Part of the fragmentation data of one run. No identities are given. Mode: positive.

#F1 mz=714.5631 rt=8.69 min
(146.980 5), (184.073 100), (185.077 7), (264.267 30), (265.268 7), (542.486 13)
(543.489 5), (666.485 8), (667.487 5)

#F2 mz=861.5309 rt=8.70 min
(146.979 27), (184.067 9), (527.293 6), (542.490 81), (543.489 23), (666.485 100)
(667.478 26), (668.472 7), (675.521 6), (725.556 76), (726.562 33), (727.559 7)
(801.536 5), (858.193 6)

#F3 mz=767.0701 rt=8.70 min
(146.981 29), (184.073 100), (185.075 12), (542.490 22), (625.517 11), (666.482 42)
(667.474 14), (725.484 15), (725.558 55), (726.498 8), (726.561 21), (749.465 11)
(749.517 18), (763.609 9)

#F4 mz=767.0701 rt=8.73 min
(146.979 27), (184.072 100), (185.076 9), (542.490 26), (543.487 13), (625.517 13)
(627.529 10), (666.402 9), (666.488 47), (667.453 12), (667.489 20), (725.553 67)
(726.557 22), (749.509 18)

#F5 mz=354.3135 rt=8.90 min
(98.987 5), (104.107 3), (124.998 15), (184.072 100), (256.261 5), (264.266 51)
(265.272 13), (266.281 4), (354.310 40)

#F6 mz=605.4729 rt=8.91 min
(135.000 9), (209.117 14), (249.149 34), (250.151 15), (317.204 12), (319.245 11)
(347.213 11), (349.231 100), (350.238 32), (602.458 33), (602.494 23), (603.377 11)
(603.456 59), (605.467 54)

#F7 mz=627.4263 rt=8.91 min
(209.115 23), (249.150 32), (258.168 15), (335.216 19), (343.185 27), (343.232 20)
(347.217 26), (349.229 90), (373.234 16), (558.246 24), (560.254 16), (624.455 15)
(625.385 26), (625.446 100)

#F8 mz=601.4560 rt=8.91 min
(135.001 7), (195.101 7), (317.203 20), (318.208 12), (319.225 11), (320.225 7)
(321.237 25), (347.213 14), (349.233 19), (598.406 6), (598.441 6), (599.333 8)
(599.428 34), (601.457 100)

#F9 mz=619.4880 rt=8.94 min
(331.955 16), (335.211 25), (341.208 19), (393.969 14), (413.980 14), (415.979 21)
(455.991 14), (475.993 34), (477.995 29), (540.006 100), (558.002 26), (617.369 14)
(617.482 45), (619.491 96)

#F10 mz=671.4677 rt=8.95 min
(249.153 30), (253.128 25), (312.298 34), (387.206 34), (389.211 100), (390.229 47)
(391.246 42), (532.484 27), (605.451 27), (668.494 26), (668.570 25), (669.343 33)
(669.408 42), (669.472 81)

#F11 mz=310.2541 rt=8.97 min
(135.115 3), (153.130 3), (310.254 100)

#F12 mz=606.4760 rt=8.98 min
(195.097 14), (200.944 12), (209.087 11), (209.117 53), (264.270 10), (347.221 12)
(348.226 10), (349.168 9), (349.234 100), (350.240 21), (587.477 8), (603.466 43)
(604.462 42), (606.480 60)

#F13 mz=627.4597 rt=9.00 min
(173.119 5), (209.114 18), (249.145 3), (331.212 3), (342.203 5), (343.194 4)
(343.219 5), (347.217 19), (349.164 5), (349.232 40), (560.256 8), (624.468 4)
(625.480 23), (627.456 100)

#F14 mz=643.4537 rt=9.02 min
(135.000 4), (209.114 6), (223.135 5), (264.265 5), (359.211 4), (361.241 4)
(362.251 3), (363.248 8), (365.202 5), (389.224 5), (640.490 5), (641.459 12)
(641.540 4), (643.451 100)

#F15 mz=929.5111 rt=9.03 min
(146.979 19), (184.074 10), (216.923 9), (226.955 9), (542.483 39), (543.500 17)
(626.524 11), (666.476 60), (667.418 10), (667.480 20), (725.553 100), (726.560 46)
(727.546 13), (927.698 12)

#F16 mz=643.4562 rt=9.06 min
(207.195 5), (361.190 5), (362.236 6), (363.242 6), (364.242 5), (365.208 5)
(380.249 6), (389.215 6), (625.455 4), (640.470 6), (641.367 5), (641.407 4)
(641.473 16), (643.454 100)

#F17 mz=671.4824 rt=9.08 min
(205.081 6), (253.138 7), (311.292 8), (312.296 6), (323.196 5), (389.230 23)
(391.250 12), (605.457 24), (606.486 7), (668.450 6), (669.363 6), (669.399 6)
(669.482 22), (671.488 100)

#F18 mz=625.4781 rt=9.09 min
(135.120 5), (181.053 5), (341.202 15), (343.226 15), (344.232 5), (413.972 6)
(477.993 8), (540.010 17), (558.247 6), (560.251 6), (621.888 5), (622.028 100)
(623.034 32), (625.478 35)

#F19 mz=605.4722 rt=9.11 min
(200.939 4), (235.133 10), (317.199 4), (321.240 5), (332.194 3), (349.161 6)
(349.230 30), (350.217 9), (350.243 11), (602.463 5), (603.471 10), (603.497 14)
(603.574 3), (605.475 100)

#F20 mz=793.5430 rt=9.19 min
(146.981 31), (184.042 11), (184.072 75), (185.074 12), (542.488 70), (543.497 39)
(666.405 19), (666.484 100), (667.482 50), (723.566 11), (725.482 11), (725.558 69)
(726.559 36), (727.565 11)

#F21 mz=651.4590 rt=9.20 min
(153.051 5), (180.072 5), (239.115 11), (317.207 6), (341.190 6), (367.217 7)
(369.204 15), (370.212 9), (373.233 11), (648.505 8), (649.404 8), (649.474 11)
(649.503 13), (651.462 100)

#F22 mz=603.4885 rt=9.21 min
(317.204 27), (318.211 29), (319.224 36), (320.221 11), (321.237 100), (322.218 18)
(322.246 19), (347.215 23), (348.237 10), (349.230 16), (377.268 16), (600.311 12)
(600.462 36), (601.474 67)

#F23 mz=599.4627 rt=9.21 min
(134.998 4), (317.110 5), (317.138 6), (317.206 100), (318.172 7), (318.209 17)
(319.220 22), (320.222 5), (321.235 18), (343.207 5), (347.220 4), (499.378 4)
(584.554 4), (599.456 88)

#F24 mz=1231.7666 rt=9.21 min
(259.169 16), (994.632 9), (1117.620 11), (1118.630 15), (1119.627 19), (1156.686 10)
(1157.685 60), (1158.689 60), (1159.705 23), (1160.716 10), (1175.709 17), (1198.773 29)
(1199.770 20), (1231.762 100)

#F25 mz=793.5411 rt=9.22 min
(146.980 12), (184.009 6), (184.038 7), (184.073 100), (185.075 25), (187.143 6)
(542.414 9), (542.484 23), (543.433 6), (543.497 6), (666.480 31), (667.480 14)
(725.551 20), (726.569 11)

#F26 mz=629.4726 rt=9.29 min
(209.108 1), (263.117 1), (319.227 1), (347.214 5), (348.223 1), (349.235 5)
(375.253 1), (377.268 1), (560.245 1), (626.475 1), (627.450 3), (629.473 100)

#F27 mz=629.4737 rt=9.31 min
(209.118 3), (317.212 2), (319.218 5), (347.203 6), (347.222 7), (349.229 15)
(363.254 2), (375.251 11), (376.259 3), (377.272 3), (560.256 2), (626.429 2)
(627.462 7), (629.473 100)

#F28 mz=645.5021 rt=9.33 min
(135.004 5), (209.112 10), (249.155 8), (277.137 5), (303.193 6), (345.228 7)
(349.233 13), (351.247 6), (361.236 25), (362.254 9), (363.246 30), (364.254 12)
(643.494 41), (645.505 100)

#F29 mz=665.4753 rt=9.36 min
(134.988 7), (159.115 6), (205.125 6), (235.127 9), (305.244 100), (306.247 20)
(311.292 32), (321.176 8), (327.220 9), (526.446 6), (662.501 29), (663.318 6)
(663.490 25), (665.478 81)

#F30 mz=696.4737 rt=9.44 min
(560.331 3), (560.400 10), (560.499 100), (561.506 43), (562.510 8), (693.533 5)

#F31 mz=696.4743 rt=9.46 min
(326.197 4), (341.211 4), (349.216 4), (388.202 4), (558.252 11), (560.500 100)
(561.339 4), (561.372 6), (561.508 29), (562.367 4), (562.488 13), (569.361 4)
(693.520 5), (696.485 5)

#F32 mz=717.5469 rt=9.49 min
(135.005 5), (164.923 4), (184.074 3), (226.952 5), (297.183 5), (335.209 4)
(432.269 5), (437.300 19), (438.292 5), (714.518 3), (715.450 4), (715.548 9)
(715.651 3), (717.543 100)

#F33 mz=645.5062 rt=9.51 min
(209.115 98), (210.117 5), (263.136 6), (263.161 14), (264.238 6), (264.270 17)
(265.269 3), (282.280 4), (325.205 5), (363.249 100), (364.251 25), (642.567 4)
(643.504 4), (645.500 37)

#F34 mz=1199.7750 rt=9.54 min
(165.046 2), (353.235 2), (619.280 4), (675.346 2), (725.567 3), (731.406 2)
(788.503 2), (843.390 1), (1197.706 3), (1197.765 6), (1199.771 100)

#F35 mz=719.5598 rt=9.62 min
(135.001 4), (226.953 8), (323.193 6), (327.222 7), (328.234 4), (335.186 4)
(343.223 5), (439.287 8), (439.320 24), (440.324 7), (659.509 7), (717.517 11)
(717.566 7), (719.560 100)

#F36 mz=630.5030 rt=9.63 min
(226.942 12), (263.244 8), (327.228 14), (350.216 10), (377.264 100), (560.276 11)
(560.486 19), (562.433 12), (562.511 87), (563.446 16), (563.517 50), (627.464 9)
(627.537 11), (628.452 9)

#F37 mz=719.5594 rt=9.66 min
(135.002 6), (158.965 16), (184.070 6), (216.921 5), (226.953 6), (325.229 5)
(335.219 6), (437.299 9), (439.321 18), (440.323 6), (659.522 8), (717.545 11)
(717.578 12), (719.558 100)

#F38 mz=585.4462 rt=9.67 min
(135.000 6), (151.110 6), (158.967 5), (244.971 5), (254.288 5), (301.212 12)
(315.002 5), (315.061 6), (322.232 8), (331.221 32), (529.381 11), (534.520 5)
(583.477 5), (585.443 100)

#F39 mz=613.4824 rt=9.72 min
(135.002 7), (209.115 9), (216.919 4), (283.260 20), (284.265 7), (319.216 4)
(331.221 100), (332.224 22), (333.241 7), (335.250 10), (611.444 4), (611.530 4)
(613.475 88)

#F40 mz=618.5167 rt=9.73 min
(216.922 11), (299.194 15), (332.202 8), (333.236 10), (335.255 100), (336.256 10)
(337.269 8), (393.942 8), (415.977 12), (540.013 16), (558.014 8), (615.495 26)
(616.505 18), (618.520 87)

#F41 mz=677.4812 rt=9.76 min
(135.001 11), (200.952 13), (226.950 7), (270.978 17), (317.245 100), (318.249 15)
(319.256 11), (395.225 8), (613.481 10), (617.479 7), (617.517 13), (674.590 8)
(675.487 6), (677.479 31)

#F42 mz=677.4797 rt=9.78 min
(135.000 16), (200.952 24), (226.957 14), (270.978 17), (315.231 13), (317.243 100)
(318.250 14), (325.203 15), (336.927 10), (607.458 10), (608.457 12), (617.498 18)
(675.540 16), (677.483 41)

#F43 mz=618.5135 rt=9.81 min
(218.923 11), (321.234 14), (333.237 100), (334.242 32), (335.248 57), (336.250 16)
(540.007 17), (558.000 12), (558.023 12), (615.136 12), (615.491 90), (616.143 25)
(616.490 88), (618.513 94)

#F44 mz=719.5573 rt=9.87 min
(226.955 4), (301.155 3), (301.202 6), (302.221 3), (325.208 12), (326.213 3)
(327.231 3), (437.298 18), (438.292 10), (439.323 3), (581.450 6), (582.395 3)
(583.465 4), (719.555 100)

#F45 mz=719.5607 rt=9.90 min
(301.210 10), (325.210 32), (437.279 16), (437.305 25), (438.310 8), (439.197 9)
(495.241 14), (495.266 16), (551.339 8), (581.454 16), (590.452 7), (607.389 11)
(685.438 9), (719.553 100)

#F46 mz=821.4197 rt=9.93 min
(157.081 11), (158.944 7), (158.966 32), (184.082 6), (216.906 11), (226.948 24)
(542.263 6), (615.492 10), (685.434 100), (686.331 10), (686.375 12), (686.441 43)
(687.422 10), (688.451 6)

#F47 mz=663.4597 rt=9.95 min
(135.007 7), (200.954 7), (311.287 19), (325.216 8), (327.232 8), (379.281 62)
(380.286 12), (439.197 12), (440.201 8), (495.269 31), (496.246 8), (551.333 22)
(607.393 12), (661.539 100)

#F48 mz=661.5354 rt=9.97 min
(325.206 3), (377.269 3), (379.190 4), (379.281 51), (380.285 14), (439.198 4)
(495.268 16), (551.341 6), (589.540 3), (590.483 3), (658.536 3), (659.492 4)
(659.532 7), (661.533 100)

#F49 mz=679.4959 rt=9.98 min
(270.972 8), (319.258 100), (320.261 32), (327.230 13), (439.207 13), (495.262 28)
(496.262 14), (551.326 16), (552.333 11), (607.387 13), (608.397 12), (615.489 13)
(663.461 15), (679.492 47)

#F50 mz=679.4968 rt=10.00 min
(135.000 12), (270.973 9), (317.247 11), (319.258 100), (320.261 24), (325.219 9)
(439.205 8), (495.249 16), (496.258 8), (551.325 24), (607.398 10), (615.493 14)
(677.466 7), (679.497 53)

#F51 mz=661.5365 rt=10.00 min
(216.930 4), (313.209 6), (319.194 5), (327.230 8), (328.231 5), (379.278 49)
(380.267 15), (383.152 5), (439.201 6), (495.261 16), (551.347 7), (607.388 5)
(659.513 10), (661.537 100)

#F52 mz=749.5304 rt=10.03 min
(135.003 7), (216.920 7), (226.947 9), (270.969 7), (615.483 29), (616.498 17)
(681.533 18), (682.533 10), (685.432 8), (703.437 16), (703.518 100), (704.526 46)
(705.545 9), (749.537 6)

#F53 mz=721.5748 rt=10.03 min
(146.982 6), (439.236 2), (439.315 25), (440.323 4), (457.321 2), (542.495 9)
(543.492 2), (588.528 3), (589.524 2), (666.431 3), (666.496 9), (685.425 6)
(719.563 6), (721.572 100)

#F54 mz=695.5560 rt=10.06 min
(186.114 10), (200.953 8), (216.924 16), (218.917 16), (226.889 6), (226.950 42)
(329.254 8), (364.298 7), (439.319 27), (440.321 8), (558.239 7), (561.227 6)
(693.566 7), (695.555 100)

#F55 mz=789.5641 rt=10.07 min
(135.005 4), (158.968 4), (184.071 85), (185.079 9), (439.322 8), (542.471 4)
(542.500 6), (666.491 7), (721.574 100), (722.448 4), (722.574 44), (723.586 11)
(725.545 3), (787.582 5)

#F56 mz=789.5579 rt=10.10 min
(184.072 100), (185.075 6), (226.952 5), (439.295 3), (542.490 5), (666.495 5)
(721.478 5), (721.571 31), (722.578 28), (723.596 3), (725.546 3)

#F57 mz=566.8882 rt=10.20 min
(109.103 6), (158.964 47), (226.952 100), (252.270 6), (264.266 9), (266.285 5)
(282.270 6), (284.261 9), (284.297 23), (302.298 7), (550.513 7), (550.552 15)
(551.550 10), (564.549 7)

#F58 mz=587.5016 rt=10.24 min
(135.004 16), (158.965 8), (202.960 5), (206.110 5), (244.981 5), (301.211 15)
(302.211 5), (305.233 20), (325.025 5), (327.224 11), (328.232 7), (345.284 5)
(585.456 13), (587.499 100)

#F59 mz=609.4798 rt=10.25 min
(135.003 4), (200.949 4), (283.259 3), (327.223 100), (328.229 23), (609.479 19)

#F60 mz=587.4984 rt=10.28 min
(134.998 25), (136.005 8), (136.123 5), (234.187 5), (283.292 5), (301.209 12)
(302.189 8), (305.240 17), (324.903 5), (328.231 8), (329.236 8), (585.449 6)
(585.568 9), (587.498 100)

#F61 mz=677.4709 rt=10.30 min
(133.101 7), (135.006 11), (148.122 4), (200.953 16), (270.970 12), (327.227 100)
(328.229 12), (369.348 9), (607.404 5), (607.466 4), (609.480 44), (610.467 12)
(611.479 4), (674.548 4)

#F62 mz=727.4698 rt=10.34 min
(135.005 18), (146.982 22), (542.480 34), (543.494 17), (591.385 11), (591.499 100)
(592.496 40), (666.491 24), (667.501 10), (685.364 10), (685.433 45), (686.440 20)
(687.467 10), (725.543 19)

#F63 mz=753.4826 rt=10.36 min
(160.056 4), (176.067 4), (302.200 4), (617.505 100), (618.417 7), (618.510 35)
(619.494 11), (684.576 5), (686.498 4), (686.607 18), (687.372 6), (687.609 6)
(751.595 5), (751.634 5)

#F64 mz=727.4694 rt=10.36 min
(135.004 24), (146.980 21), (542.489 56), (543.509 10), (544.490 12), (591.494 100)
(592.487 26), (666.480 32), (667.428 12), (667.472 11), (685.431 56), (686.436 31)
(725.572 18), (725.606 17)

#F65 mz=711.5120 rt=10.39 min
(134.996 4), (226.948 3), (327.233 4), (643.408 8), (643.528 100), (644.402 5)
(644.530 36), (645.533 12)

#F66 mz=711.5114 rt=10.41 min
(226.946 4), (327.188 3), (327.235 3), (643.390 9), (643.527 100), (644.391 3)
(644.528 45), (645.431 5), (645.523 11), (709.557 4)

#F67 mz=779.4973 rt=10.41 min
(146.984 10), (158.970 9), (161.023 3), (315.001 3), (341.936 3), (643.526 100)
(644.529 40), (645.494 6), (645.540 6), (723.516 3), (777.526 5)

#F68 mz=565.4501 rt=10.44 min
(135.007 9), (158.963 14), (197.075 4), (226.922 15), (226.952 42), (300.278 4)
(453.252 6), (521.444 6), (562.473 4), (563.399 4), (565.454 100)

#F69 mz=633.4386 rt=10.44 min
(158.964 26), (226.952 29), (268.166 5), (283.249 5), (325.215 5), (565.273 4)
(565.327 4), (565.453 100), (566.339 4), (566.386 9), (566.465 29), (567.460 7)
(631.501 5), (631.543 5)

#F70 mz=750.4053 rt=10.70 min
(135.002 12), (216.927 5), (270.971 5), (616.556 15), (617.562 6), (653.323 5)
(693.362 5), (695.329 5), (709.108 4), (709.377 100), (710.382 52), (711.286 11)
(711.379 60), (712.380 15)

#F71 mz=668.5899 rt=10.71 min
(135.003 8), (158.964 5), (226.945 4), (270.983 7), (283.265 6), (311.251 3)
(311.291 16), (312.291 8), (317.238 6), (327.226 3), (599.493 14), (600.494 4)
(666.641 3), (668.584 100)

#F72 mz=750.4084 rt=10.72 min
(135.002 14), (270.945 5), (270.968 8), (616.530 10), (616.574 6), (617.521 4)
(693.356 4), (709.189 9), (709.379 100), (710.381 46), (711.250 6), (711.376 43)
(712.381 17), (750.413 5)

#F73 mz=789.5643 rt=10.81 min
(135.000 18), (184.074 100), (185.078 9), (226.948 12), (270.957 7), (315.009 10)
(542.489 7), (666.469 8), (666.501 6), (721.580 54), (722.583 24), (723.586 12)
(724.598 9), (725.568 9)

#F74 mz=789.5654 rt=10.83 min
(184.072 100), (185.074 12), (226.957 11), (270.974 7), (314.982 9), (315.006 9)
(542.484 10), (666.483 8), (721.562 33), (722.471 8), (722.581 25), (723.590 11)
(724.567 6), (725.555 10)

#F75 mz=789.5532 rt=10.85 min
(135.003 14), (146.971 7), (184.072 100), (185.075 12), (226.947 14), (244.979 7)
(270.977 11), (314.022 6), (314.992 11), (542.462 7), (666.490 7), (721.574 47)
(722.525 12), (723.557 9)

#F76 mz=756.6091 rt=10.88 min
(158.962 6), (184.075 13), (216.918 5), (226.950 7), (619.452 7), (619.522 19)
(620.530 6), (686.523 12), (686.616 33), (687.604 24), (688.620 100), (689.617 50)
(690.547 6), (690.634 10)

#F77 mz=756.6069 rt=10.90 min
(184.069 13), (226.953 7), (619.405 6), (619.501 27), (620.508 7), (686.602 30)
(687.607 15), (688.450 6), (688.510 17), (688.610 100), (689.472 6), (689.624 71)
(690.616 14), (753.640 4)

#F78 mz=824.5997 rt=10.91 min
(134.998 5), (158.964 20), (226.949 16), (317.203 4), (619.537 4), (620.528 5)
(686.496 8), (686.597 26), (687.603 15), (688.397 4), (688.623 100), (689.510 5)
(689.627 50), (690.626 17)

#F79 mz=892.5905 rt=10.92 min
(158.963 69), (226.881 4), (226.950 100), (227.953 4), (228.952 4), (688.557 8)
(688.619 18), (689.626 7), (824.479 4), (825.504 4), (826.547 3)

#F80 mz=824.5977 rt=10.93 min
(158.966 23), (226.949 18), (542.248 4), (619.531 11), (686.494 6), (686.603 33)
(687.512 6), (687.601 15), (688.534 14), (688.620 100), (689.507 4), (689.628 47)
(690.637 13), (692.506 4)

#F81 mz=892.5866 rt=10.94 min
(158.964 42), (226.951 100), (227.958 6), (688.626 11), (689.628 7), (824.519 3)

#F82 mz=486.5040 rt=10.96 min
(104.970 2), (134.059 3), (158.968 2), (174.062 2), (226.941 5), (304.077 2)
(486.501 100)

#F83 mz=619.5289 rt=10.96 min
(133.101 14), (135.006 21), (189.120 14), (248.982 13), (253.143 18), (331.949 22)
(400.999 17), (457.995 14), (475.963 17), (476.002 21), (477.947 21), (477.981 20)
(540.010 100), (558.016 23)

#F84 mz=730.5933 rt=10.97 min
(135.006 17), (158.964 6), (184.072 7), (333.195 5), (593.481 13), (660.578 11)
(661.601 8), (662.613 100), (663.548 22), (663.609 57), (664.610 23), (686.443 7)
(727.457 9), (727.575 6)

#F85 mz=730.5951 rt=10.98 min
(134.997 13), (226.949 5), (593.492 9), (660.586 16), (661.602 9), (662.406 7)
(662.453 6), (662.604 100), (663.521 6), (663.609 50), (664.572 6), (664.629 14)
(686.432 8), (728.624 8)

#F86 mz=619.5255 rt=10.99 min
(176.066 34), (254.119 32), (264.172 31), (332.938 41), (393.959 59), (413.980 81)
(455.988 44), (477.997 52), (539.917 52), (539.951 61), (540.002 100), (557.972 51)
(560.442 33), (617.581 43)

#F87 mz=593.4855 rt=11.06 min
(158.952 4), (210.196 4), (312.332 4), (326.377 3), (560.545 3), (574.571 5)
(574.620 4), (590.391 4), (590.562 6), (591.451 3), (593.486 100)

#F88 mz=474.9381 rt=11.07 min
(135.003 100), (137.008 6), (158.919 5), (202.988 10), (203.062 7), (204.060 8)
(268.170 5), (270.979 6), (274.118 6), (316.218 6), (340.187 7), (341.202 11)

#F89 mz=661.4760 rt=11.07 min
(135.008 3), (264.257 3), (311.272 3), (593.351 8), (593.489 100), (594.492 43)
(595.478 7)

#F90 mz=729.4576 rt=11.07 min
(146.982 7), (542.491 4), (593.484 100), (594.343 4), (594.488 50), (595.487 12)
(661.472 4), (662.518 7), (662.605 21), (663.605 8), (667.437 4), (667.487 4)
(685.416 5), (686.443 7)

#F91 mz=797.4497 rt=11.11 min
(135.005 16), (146.982 10), (542.254 9), (542.498 5), (593.486 100), (594.426 9)
(594.495 31), (661.465 15), (662.611 20), (663.490 5), (663.614 7), (725.574 5)
(726.571 5), (793.633 5)

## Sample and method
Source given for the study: animalia
MS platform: maXis
Preparation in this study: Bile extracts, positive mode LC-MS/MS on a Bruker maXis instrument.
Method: positive mode LC-MS/MS, maXis
Material: bile
Project: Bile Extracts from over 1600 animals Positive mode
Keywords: Bile Acids, Animals, Bile Salts
